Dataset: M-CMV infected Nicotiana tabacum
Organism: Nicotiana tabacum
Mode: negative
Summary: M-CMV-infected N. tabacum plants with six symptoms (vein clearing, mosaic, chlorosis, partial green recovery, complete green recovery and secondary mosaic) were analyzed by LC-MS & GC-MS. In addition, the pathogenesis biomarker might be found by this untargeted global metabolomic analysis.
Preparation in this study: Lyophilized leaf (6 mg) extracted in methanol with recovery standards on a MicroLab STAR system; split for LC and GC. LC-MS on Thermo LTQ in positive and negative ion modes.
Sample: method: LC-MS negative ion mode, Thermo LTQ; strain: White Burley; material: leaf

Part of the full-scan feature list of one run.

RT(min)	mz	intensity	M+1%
6.13	502.9	1.5e3	-
6.13	683.6	1.4e3	-
6.13	496.5	1.4e3	-
6.13	386.7	1.4e3	-
6.13	806.9	1.2e3	-
6.13	453.6	1.0e3	-
6.13	140.0	9.6e2	-
6.13	217.2	8.8e2	-
6.14	367.5	3.5e3	-
6.14	827.5	2.7e3	55
6.14	424.5	2.2e3	-
6.14	849.7	2.2e3	-
6.14	391.6	2.0e3	-
6.14	535.9	1.6e3	-
6.14	801.8	1.5e3	-
6.14	771.5	1.5e3	-
6.14	699.7	1.3e3	-
6.14	734.4	1.3e3	50
6.14	683.0	1.2e3	-
6.14	463.5	1.2e3	-
6.14	267.2	1.2e3	-
6.14	809.6	1.1e3	-
6.14	435.5	1.0e3	-
6.14	731.7	4.6e3	-
6.14	927.6	2.5e3	-
6.14	862.2	2.0e3	-
6.14	681.5	2.0e3	-
6.14	917.4	1.7e3	-
6.14	932.5	1.6e3	69
6.14	859.7	1.4e3	-
6.14	824.7	1.4e3	-
6.14	657.3	1.4e3	-
6.14	952.7	1.2e3	-
6.14	679.8	1.1e3	-
6.14	724.8	1.0e3	-
6.14	577.8	9.7e2	-
6.14	110.0	9.6e2	-
6.14	230.1	9.1e2	-
6.14	503.5	7.9e2	-
6.14	231.0	6.8e2	-
